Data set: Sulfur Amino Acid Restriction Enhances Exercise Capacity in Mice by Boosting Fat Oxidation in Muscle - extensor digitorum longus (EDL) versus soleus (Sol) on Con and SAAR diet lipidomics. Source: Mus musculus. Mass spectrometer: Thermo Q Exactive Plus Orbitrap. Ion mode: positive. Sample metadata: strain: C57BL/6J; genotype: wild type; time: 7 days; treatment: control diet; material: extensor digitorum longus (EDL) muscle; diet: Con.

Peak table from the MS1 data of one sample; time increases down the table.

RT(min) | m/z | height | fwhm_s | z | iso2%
7.03 | 489.225 | 4.1e5 | 13 | - | -
7.03 | 870.470 | 3.9e5 | 24 | - | -
7.03 | 355.248 | 3.8e5 | 17 | - | -
7.03 | 836.501 | 3.4e5 | 24 | - | -
7.03 | 578.390 | 3.0e5 | 24 | - | -
7.03 | 584.416 | 2.8e5 | 53 | - | -
7.03 | 588.411 | 2.8e5 | 52 | - | -
7.03 | 347.185 | 2.7e5 | 10 | - | -
7.03 | 628.406 | 2.6e5 | 21 | - | -
7.03 | 568.385 | 2.4e5 | 7 | - | -
7.05 | 500.358 | 8.1e5 | 57 | - | -
7.05 | 474.342 | 7.0e5 | 46 | - | -
7.05 | 732.547 | 6.5e5 | 13 | 1 | -
7.05 | 488.358 | 5.3e5 | 64 | - | -
7.05 | 556.385 | 5.2e5 | 42 | - | -
7.05 | 482.384 | 5.1e5 | 11 | - | -
7.05 | 468.369 | 4.2e5 | 77 | - | -
7.05 | 558.400 | 4.2e5 | 60 | - | -
7.05 | 369.264 | 3.8e5 | 38 | - | -
7.05 | 394.332 | 3.5e5 | 11 | - | -
7.05 | 430.259 | 3.2e5 | 6 | - | -
7.05 | 388.306 | 3.1e5 | 24 | - | -
7.05 | 441.154 | 2.9e5 | 10 | - | -
7.05 | 674.448 | 2.7e5 | 38 | - | -
7.05 | 562.396 | 2.6e5 | 7 | - | -
7.05 | 594.385 | 2.6e5 | 6 | - | -
7.05 | 267.232 | 2.5e5 | 17 | - | -
7.07 | 320.207 | 1.5e6 | 8 | - | -
7.07 | 458.181 | 1.2e6 | 15 | 1 | -
7.07 | 414.321 | 9.9e5 | 52 | - | -
7.07 | 259.133 | 4.4e5 | 7 | - | -
7.07 | 570.349 | 3.1e5 | 7 | - | -
7.07 | 363.157 | 3.0e5 | 14 | - | -
7.10 | 375.206 | 1.5e6 | 8 | - | -
7.10 | 271.206 | 1.5e6 | 83 | 1 | -
7.10 | 389.186 | 1.2e6 | 8 | - | -
7.10 | 477.336 | 5.3e5 | 24 | - | -
7.10 | 878.402 | 3.1e5 | 7 | - | -
7.10 | 392.228 | 2.9e5 | 6 | - | -
7.10 | 451.274 | 2.4e5 | 6 | - | -
7.12 | 271.169 | 1.1e6 | 10 | - | -
7.12 | 292.235 | 5.1e5 | 11 | - | -
7.12 | 575.362 | 3.7e5 | 27 | - | -
7.12 | 685.341 | 2.3e5 | 11 | - | -
7.12 | 363.252 | 2.3e5 | 11 | - | -
7.12 | 642.437 | 2.2e5 | 6 | 3 | -
7.14 | 322.237 | 1.8e6 | 10 | 1 | -
7.14 | 396.347 | 1.1e6 | 10 | 1 | -
7.14 | 570.379 | 5.7e5 | 6 | - | -
7.14 | 351.253 | 5.2e5 | 49 | - | -
7.14 | 298.347 | 4.5e5 | 13 | - | -
7.14 | 309.148 | 3.9e5 | 6 | - | -
7.14 | 497.236 | 3.7e5 | 15 | - | -
7.14 | 267.123 | 3.7e5 | 8 | - | -
7.14 | 398.363 | 3.4e5 | 7 | - | -
7.14 | 341.196 | 3.0e5 | 11 | - | -
7.14 | 381.164 | 2.8e5 | 7 | - | -
7.14 | 394.178 | 2.7e5 | 8 | - | -
7.14 | 465.246 | 2.3e5 | 8 | - | -
7.17 | 315.135 | 1.2e6 | 8 | - | -
7.17 | 370.331 | 1.1e6 | 10 | 1 | -
7.17 | 281.174 | 8.0e5 | 15 | - | -
7.17 | 790.589 | 7.5e5 | 11 | 1 | -
7.17 | 261.221 | 6.5e5 | 21 | - | -
7.17 | 342.300 | 6.1e5 | 10 | - | -
7.17 | 384.347 | 5.6e5 | 13 | - | -
7.17 | 888.600 | 3.2e5 | 13 | - | -
7.17 | 910.613 | 2.7e5 | 10 | 2 | -
7.19 | 277.033 | 9.2e5 | 8 | - | -
7.19 | 496.312 | 4.2e5 | 20 | - | -
7.21 | 285.185 | 1.5e6 | 35 | 1 | -
7.21 | 267.174 | 1.5e6 | 10 | 1 | -
7.21 | 343.190 | 1.1e6 | 10 | - | -
7.21 | 363.206 | 7.2e5 | 8 | - | -
7.21 | 259.169 | 6.7e5 | 47 | - | -
7.21 | 867.088 | 3.5e5 | 10 | - | -
7.21 | 488.235 | 2.5e5 | 7 | - | -
7.24 | 283.169 | 1.2e6 | 11 | - | -
7.24 | 305.211 | 8.7e5 | 85 | - | -
7.24 | 365.268 | 6.6e5 | 14 | - | -
7.24 | 309.242 | 6.3e5 | 36 | - | -
7.24 | 844.573 | 3.6e5 | 13 | 2 | -
7.26 | 493.284 | 1.7e6 | 18 | 1 | -
7.26 | 484.254 | 1.5e6 | 10 | 1 | -
7.26 | 498.379 | 5.7e5 | 57 | - | -
7.26 | 384.253 | 5.6e5 | 7 | - | -
7.26 | 822.560 | 4.0e5 | 13 | 2 | -
7.26 | 410.269 | 3.9e5 | 7 | - | -
7.26 | 341.269 | 3.8e5 | 27 | - | -
7.26 | 558.421 | 3.8e5 | 8 | - | -
7.26 | 800.548 | 3.8e5 | 11 | 2 | -
7.26 | 886.465 | 3.3e5 | 11 | - | -
7.26 | 344.279 | 2.9e5 | 8 | - | -
7.26 | 660.432 | 2.9e5 | 15 | - | -
7.26 | 778.534 | 2.7e5 | 8 | - | -
7.26 | 302.269 | 2.7e5 | 8 | - | -
7.26 | 381.263 | 2.7e5 | 10 | - | -
7.26 | 598.395 | 2.7e5 | 38 | - | -
7.26 | 562.395 | 2.7e5 | 18 | - | -
7.26 | 466.353 | 2.5e5 | 67 | - | -
7.26 | 336.225 | 2.3e5 | 24 | - | -
7.26 | 401.217 | 2.3e5 | 8 | - | -
7.26 | 734.433 | 2.2e5 | 13 | - | -
7.26 | 720.454 | 2.1e5 | 11 | - | -
7.28 | 313.216 | 1.4e6 | 11 | 1 | -
7.28 | 253.180 | 1.3e6 | 11 | - | -
7.28 | 848.631 | 6.6e5 | 11 | 1 | -
7.28 | 357.203 | 3.7e5 | 47 | - | -
7.28 | 411.274 | 3.5e5 | 31 | - | -
7.28 | 768.476 | 2.4e5 | 6 | - | -
7.28 | 462.343 | 2.4e5 | 27 | - | -
7.31 | 269.165 | 6.8e5 | 7 | - | -
7.31 | 724.451 | 4.5e5 | 11 | - | -
7.31 | 514.395 | 4.3e5 | 10 | - | -
7.31 | 341.175 | 2.8e5 | 11 | - | -
7.31 | 568.421 | 2.1e5 | 63 | - | -
7.31 | 425.290 | 2.0e5 | 6 | - | -
7.33 | 293.247 | 1.7e6 | 14 | 1 | -
7.33 | 251.164 | 1.4e6 | 17 | 1 | -
7.33 | 307.227 | 1.2e6 | 20 | 1 | -
7.33 | 440.337 | 1.0e6 | 20 | 1 | -
7.33 | 423.214 | 1.0e6 | 14 | 1 | -
7.33 | 361.235 | 8.8e5 | 14 | - | -
7.33 | 363.170 | 8.3e5 | 8 | - | -
7.33 | 353.269 | 7.8e5 | 29 | - | -
7.33 | 440.373 | 7.3e5 | 24 | 1 | -
7.33 | 281.190 | 5.6e5 | 10 | - | -
7.33 | 472.363 | 5.5e5 | 73 | - | -
7.33 | 422.275 | 5.4e5 | 15 | - | -
7.33 | 379.284 | 4.7e5 | 34 | - | -
7.33 | 512.395 | 4.1e5 | 60 | - | -
7.33 | 332.243 | 3.9e5 | 25 | - | -
7.33 | 600.468 | 3.9e5 | 8 | - | -
7.33 | 496.364 | 3.3e5 | 47 | - | -
7.33 | 406.280 | 3.1e5 | 28 | - | -
7.33 | 500.337 | 2.7e5 | 10 | - | -
7.33 | 411.311 | 2.7e5 | 31 | - | -
7.33 | 572.416 | 2.5e5 | 46 | - | -
7.33 | 632.437 | 2.4e5 | 27 | - | -
7.33 | 524.395 | 2.4e5 | 63 | - | -
7.33 | 434.327 | 2.3e5 | 43 | - | -
7.33 | 446.348 | 2.2e5 | 31 | - | -
7.33 | 478.338 | 2.0e5 | 8 | - | -
7.35 | 310.201 | 1.9e6 | 11 | - | -
7.35 | 367.284 | 1.2e6 | 13 | - | -
7.35 | 438.358 | 9.8e5 | 15 | 1 | -
7.35 | 381.300 | 8.6e5 | 11 | - | -
7.35 | 484.363 | 6.8e5 | 66 | 1 | -
7.35 | 512.416 | 5.8e5 | 13 | - | -
7.35 | 556.442 | 5.3e5 | 11 | - | -
7.35 | 470.369 | 4.8e5 | 10 | - | -
7.35 | 660.353 | 3.5e5 | 7 | - | -
7.35 | 812.428 | 3.4e5 | 15 | - | -
7.35 | 466.389 | 2.9e5 | 20 | - | -
7.35 | 462.269 | 2.9e5 | 13 | - | -
7.35 | 446.290 | 2.6e5 | 10 | - | -
7.35 | 408.311 | 2.5e5 | 35 | - | -
7.35 | 602.427 | 2.3e5 | 43 | - | -
7.35 | 395.279 | 2.2e5 | 42 | - | -
7.38 | 410.326 | 2.0e6 | 11 | 1 | -
7.38 | 382.295 | 1.7e6 | 11 | 1 | -
7.38 | 394.332 | 1.2e6 | 10 | 1 | -
7.38 | 261.149 | 8.1e5 | 8 | - | -
7.38 | 424.342 | 8.0e5 | 13 | - | -
7.38 | 448.269 | 7.5e5 | 14 | - | -
7.38 | 426.358 | 7.3e5 | 14 | - | -
7.38 | 468.390 | 6.3e5 | 14 | - | -
7.38 | 695.450 | 5.3e5 | 8 | - | -
7.38 | 424.363 | 4.8e5 | 13 | - | -
7.38 | 528.390 | 3.9e5 | 71 | - | -
7.38 | 369.300 | 3.7e5 | 13 | - | -
7.38 | 327.253 | 3.1e5 | 24 | - | -
7.38 | 393.263 | 2.8e5 | 41 | - | -
7.38 | 704.516 | 2.7e5 | 7 | - | -
7.38 | 366.300 | 2.7e5 | 41 | - | -
7.38 | 722.469 | 2.6e5 | 8 | - | -
7.40 | 289.216 | 2.0e6 | 76 | - | -
7.40 | 339.253 | 1.5e6 | 14 | 1 | -
7.40 | 416.337 | 1.5e6 | 20 | 1 | -
7.40 | 454.389 | 1.3e6 | 13 | 1 | -
7.40 | 408.347 | 8.3e5 | 10 | - | -
7.40 | 311.258 | 6.4e5 | 18 | - | -
7.40 | 431.243 | 6.0e5 | 14 | - | -
7.40 | 356.280 | 5.7e5 | 13 | - | -
7.40 | 906.673 | 5.0e5 | 11 | 1 | -
7.40 | 426.342 | 4.5e5 | 10 | - | -
7.40 | 380.337 | 3.7e5 | 14 | - | -
7.40 | 336.311 | 3.5e5 | 13 | - | -
7.40 | 380.316 | 3.5e5 | 14 | - | -
7.40 | 363.310 | 3.4e5 | 10 | - | -
7.40 | 253.144 | 2.8e5 | 8 | - | -
7.40 | 516.390 | 2.8e5 | 54 | - | -
7.40 | 570.437 | 2.4e5 | 83 | - | -
7.40 | 423.311 | 2.4e5 | 28 | - | -
7.40 | 530.406 | 2.3e5 | 84 | - | -
7.40 | 334.209 | 2.2e5 | 8 | - | -
7.42 | 428.373 | 8.2e5 | 11 | - | -
7.42 | 412.342 | 8.2e5 | 18 | - | -
7.42 | 323.258 | 7.9e5 | 43 | - | -
7.42 | 255.232 | 6.4e5 | 15 | - | -
7.42 | 309.279 | 6.1e5 | 11 | - | -
7.42 | 377.266 | 5.7e5 | 11 | - | -
7.42 | 275.237 | 5.7e5 | 13 | - | -
7.42 | 319.284 | 5.4e5 | 11 | - | -
7.42 | 486.379 | 4.6e5 | 49 | - | -
7.42 | 279.196 | 3.7e5 | 25 | - | -
7.42 | 660.490 | 3.5e5 | 13 | - | -
7.42 | 445.223 | 3.4e5 | 14 | - | -
7.42 | 496.400 | 3.4e5 | 42 | - | -
7.42 | 423.242 | 3.2e5 | 10 | - | -
7.42 | 382.332 | 2.9e5 | 22 | - | -
7.42 | 510.379 | 2.7e5 | 52 | - | -
7.42 | 678.443 | 2.7e5 | 11 | - | -
7.42 | 385.237 | 2.5e5 | 7 | - | -
7.42 | 451.304 | 2.1e5 | 18 | - | -
7.45 | 422.326 | 1.9e6 | 15 | 1 | -
7.45 | 354.264 | 1.9e6 | 11 | 1 | -
7.45 | 287.201 | 1.5e6 | 53 | 1 | -
7.45 | 329.175 | 7.8e5 | 13 | - | -
7.45 | 350.269 | 6.0e5 | 7 | - | -
7.45 | 291.268 | 5.6e5 | 10 | - | -
7.45 | 420.347 | 4.8e5 | 25 | - | -
7.45 | 382.316 | 4.6e5 | 17 | - | -
7.45 | 293.211 | 4.0e5 | 18 | - | -
7.45 | 322.238 | 3.4e5 | 8 | - | -
7.45 | 752.516 | 3.0e5 | 7 | - | -
7.45 | 556.421 | 2.7e5 | 59 | - | -
7.45 | 282.279 | 2.5e5 | 25 | - | -
7.45 | 586.432 | 2.4e5 | 52 | - | -
7.45 | 554.405 | 2.4e5 | 50 | - | -
7.45 | 365.290 | 2.3e5 | 13 | - | -
7.45 | 363.251 | 2.3e5 | 15 | - | -
7.47 | 446.327 | 7.4e5 | 13 | - | -
7.47 | 309.326 | 6.3e5 | 11 | - | -
7.47 | 616.463 | 5.5e5 | 10 | - | -
7.47 | 406.332 | 5.1e5 | 25 | - | -
7.47 | 364.285 | 4.1e5 | 8 | - | -
7.49 | 358.295 | 1.1e6 | 13 | 1 | -
7.49 | 392.316 | 7.2e5 | 13 | - | -
7.49 | 284.177 | 5.2e5 | 8 | - | -
7.49 | 403.202 | 4.2e5 | 8 | - | -
7.49 | 708.490 | 3.9e5 | 11 | - | -
7.49 | 268.263 | 3.1e5 | 10 | - | -
7.49 | 295.310 | 2.2e5 | 8 | - | -
7.52 | 275.164 | 1.6e6 | 10 | 1 | -
7.52 | 315.157 | 1.6e6 | 10 | 1 | -
7.52 | 371.327 | 1.3e6 | 8 | 1 | -
7.52 | 366.264 | 1.3e6 | 10 | 1 | -
7.52 | 376.233 | 1.2e6 | 14 | - | -
7.52 | 307.263 | 1.1e6 | 20 | 1 | -
7.52 | 267.174 | 1.1e6 | 11 | 1 | -
7.52 | 572.437 | 6.9e5 | 10 | - | -
7.52 | 964.715 | 3.9e5 | 8 | 1 | -
7.52 | 257.154 | 3.1e5 | 32 | - | -
7.52 | 342.300 | 2.8e5 | 20 | - | -
7.54 | 327.078 | 1.4e6 | 8 | 1 | -
7.54 | 483.272 | 1.1e6 | 11 | - | -
7.54 | 313.180 | 9.8e5 | 18 | 1 | -
7.54 | 269.190 | 9.5e5 | 32 | 1 | -
7.54 | 301.180 | 9.5e5 | 15 | 1 | -
7.54 | 338.233 | 9.2e5 | 10 | - | -
7.54 | 267.232 | 7.3e5 | 15 | - | -
7.54 | 461.290 | 6.7e5 | 10 | 1 | -
7.54 | 362.269 | 5.1e5 | 13 | - | -
7.54 | 664.464 | 5.0e5 | 11 | 1 | -
7.54 | 498.415 | 4.9e5 | 90 | - | -
7.54 | 307.094 | 4.7e5 | 7 | - | -
7.54 | 380.279 | 4.5e5 | 11 | - | -
7.54 | 542.406 | 3.9e5 | 60 | - | -
7.56 | 326.378 | 1.4e6 | 11 | 1 | -
7.56 | 327.159 | 1.0e6 | 7 | - | -
7.56 | 425.326 | 4.9e5 | 13 | - | -
7.56 | 321.263 | 3.5e5 | 10 | - | -
7.56 | 344.186 | 3.4e5 | 6 | - | -
7.56 | 524.431 | 3.3e5 | 27 | - | -
7.56 | 419.243 | 3.1e5 | 22 | - | -
7.56 | 409.295 | 2.7e5 | 49 | - | -
7.56 | 407.278 | 2.3e5 | 15 | - | -
7.59 | 422.224 | 1.0e6 | 13 | 1 | -
7.59 | 528.411 | 9.0e5 | 11 | 1 | -
7.59 | 436.240 | 7.1e5 | 13 | 1 | -
7.59 | 386.326 | 6.0e5 | 20 | - | -
7.59 | 620.437 | 5.7e5 | 11 | 1 | -
7.59 | 348.238 | 5.5e5 | 10 | - | -
7.59 | 335.258 | 4.6e5 | 52 | - | -
7.59 | 471.215 | 4.2e5 | 11 | - | -
7.59 | 288.253 | 4.1e5 | 15 | - | -
7.59 | 448.240 | 3.9e5 | 10 | - | -
7.59 | 510.416 | 3.4e5 | 76 | - | -
7.59 | 898.611 | 3.0e5 | 7 | - | -
7.59 | 338.240 | 3.0e5 | 8 | - | -
7.59 | 393.300 | 2.7e5 | 55 | - | -
7.59 | 325.179 | 2.7e5 | 11 | - | -
7.59 | 317.151 | 2.6e5 | 6 | - | -
7.59 | 450.256 | 2.4e5 | 11 | - | -
7.59 | 347.257 | 2.3e5 | 43 | - | -
7.61 | 259.206 | 3.5e5 | 94 | - | -
7.61 | 296.194 | 2.4e5 | 8 | - | -
7.61 | 404.301 | 2.3e5 | 10 | - | -
7.61 | 360.274 | 2.1e5 | 13 | - | -
7.63 | 442.353 | 1.9e6 | 20 | 1 | -
7.63 | 284.331 | 1.8e6 | 17 | 1 | -
7.63 | 325.274 | 1.0e6 | 21 | 1 | -
7.63 | 484.385 | 9.2e5 | 11 | 1 | -
7.63 | 277.216 | 8.0e5 | 69 | 1 | -
7.63 | 424.378 | 5.5e5 | 18 | - | -
7.63 | 484.400 | 4.6e5 | 76 | 1 | -
7.63 | 368.352 | 2.4e5 | 6 | - | -
7.63 | 738.392 | 2.1e5 | 11 | - | -
7.63 | 427.269 | 2.1e5 | 20 | - | -
7.63 | 397.295 | 2.1e5 | 38 | - | -
7.66 | 298.347 | 1.7e6 | 15 | 1 | -
7.66 | 269.211 | 1.1e6 | 14 | 1 | -
7.66 | 410.363 | 6.7e5 | 14 | - | -
7.66 | 576.411 | 5.6e5 | 13 | 1 | -
7.66 | 854.584 | 4.3e5 | 10 | 1 | -
7.66 | 251.237 | 3.9e5 | 11 | - | -
7.66 | 526.411 | 3.5e5 | 66 | - | -
7.66 | 436.379 | 2.8e5 | 14 | - | -
7.66 | 402.358 | 2.7e5 | 13 | - | -
7.66 | 718.531 | 2.0e5 | 6 | - | -
7.66 | 371.163 | 2.0e5 | 6 | - | -
7.68 | 388.212 | 1.2e6 | 10 | 1 | -
7.68 | 416.243 | 9.5e5 | 8 | 1 | -
7.68 | 810.558 | 7.5e5 | 11 | 1 | -
7.68 | 339.193 | 5.1e5 | 18 | - | -
7.68 | 319.263 | 4.1e5 | 21 | - | -
7.68 | 381.110 | 2.3e5 | 6 | - | -
7.68 | 302.269 | 2.0e5 | 13 | - | -
7.68 | 388.306 | 2.0e5 | 28 | - | -
7.70 | 498.400 | 1.1e6 | 11 | 1 | 30
7.70 | 440.358 | 1.0e6 | 21 | 1 | -
7.70 | 343.154 | 5.4e5 | 8 | - | -
7.70 | 532.385 | 5.3e5 | 13 | - | -
7.70 | 341.352 | 5.0e5 | 15 | - | -
7.70 | 257.190 | 4.5e5 | 17 | - | -
7.70 | 674.505 | 3.2e5 | 11 | - | -
7.70 | 430.259 | 3.0e5 | 6 | - | -
7.70 | 311.201 | 2.9e5 | 14 | - | -
7.73 | 766.531 | 1.1e6 | 11 | 1 | -
7.73 | 497.318 | 8.2e5 | 18 | 1 | 33
7.73 | 302.220 | 7.7e5 | 18 | - | -
7.73 | 367.321 | 2.6e5 | 10 | - | -
7.73 | 376.321 | 2.6e5 | 10 | - | -
7.73 | 270.315 | 2.5e5 | 13 | - | -
7.75 | 494.324 | 8.1e5 | 17 | 1 | -
7.75 | 360.217 | 7.5e5 | 8 | - | -
7.75 | 360.238 | 4.5e5 | 14 | - | -
7.75 | 630.479 | 3.6e5 | 8 | - | -
7.75 | 540.426 | 2.5e5 | 91 | - | -
7.75 | 544.421 | 2.3e5 | 69 | - | -
7.77 | 546.285 | 9.2e5 | 11 | 1 | -
7.77 | 396.332 | 7.4e5 | 11 | - | -
7.77 | 369.204 | 6.2e5 | 11 | - | -
7.77 | 343.190 | 4.4e5 | 11 | - | -
7.77 | 336.253 | 4.3e5 | 13 | - | -
7.77 | 290.219 | 4.2e5 | 73 | - | -
7.77 | 494.421 | 2.5e5 | 50 | - | -
7.77 | 379.305 | 2.4e5 | 7 | - | -
7.77 | 614.354 | 2.3e5 | 6 | - | -
7.77 | 327.289 | 2.3e5 | 50 | - | -
7.77 | 299.141 | 2.2e5 | 7 | - | -
7.77 | 584.452 | 2.2e5 | 83 | - | -
7.77 | 457.372 | 2.0e5 | 13 | - | -
7.80 | 722.505 | 1.6e6 | 10 | 1 | -
7.80 | 651.366 | 1.4e6 | 6 | 1 | -
7.80 | 629.384 | 1.3e6 | 7 | 1 | -
7.80 | 352.248 | 1.1e6 | 11 | 1 | -
7.80 | 414.300 | 1.0e6 | 8 | 1 | -
7.80 | 384.347 | 8.1e5 | 13 | 1 | -
7.80 | 341.208 | 7.6e5 | 14 | 1 | -
7.80 | 531.272 | 6.1e5 | 8 | 1 | -
7.80 | 296.222 | 4.0e5 | 8 | - | -
7.80 | 407.315 | 4.0e5 | 15 | - | -
7.80 | 363.207 | 3.9e5 | 8 | - | -
7.80 | 359.159 | 3.7e5 | 10 | - | -
7.80 | 250.188 | 3.6e5 | 8 | - | -
7.80 | 458.384 | 3.2e5 | 42 | - | -
7.80 | 383.315 | 3.2e5 | 17 | - | -
7.80 | 360.253 | 3.1e5 | 8 | - | -
7.80 | 349.274 | 3.1e5 | 60 | - | -
7.80 | 375.253 | 2.4e5 | 17 | - | -
7.80 | 551.241 | 2.2e5 | 7 | - | -
7.80 | 604.385 | 2.1e5 | 6 | - | -
7.80 | 331.227 | 2.0e5 | 8 | - | -
7.82 | 412.378 | 2.0e6 | 10 | 1 | -
7.82 | 426.394 | 1.3e6 | 10 | 1 | -
7.82 | 438.394 | 1.1e6 | 11 | 1 | -
7.82 | 361.271 | 7.0e5 | 8 | - | -
7.82 | 275.201 | 6.9e5 | 52 | 1 | -
7.82 | 309.160 | 5.8e5 | 8 | - | -
7.82 | 341.305 | 5.4e5 | 8 | - | -
7.82 | 440.410 | 5.0e5 | 11 | - | -
7.82 | 586.453 | 4.9e5 | 10 | - | -
7.82 | 418.332 | 4.6e5 | 49 | - | -
7.82 | 303.268 | 3.7e5 | 10 | - | -
7.82 | 359.258 | 3.4e5 | 15 | - | -
7.82 | 430.353 | 2.9e5 | 39 | - | -
7.82 | 480.405 | 2.8e5 | 52 | - | -
7.82 | 416.316 | 2.4e5 | 50 | - | -
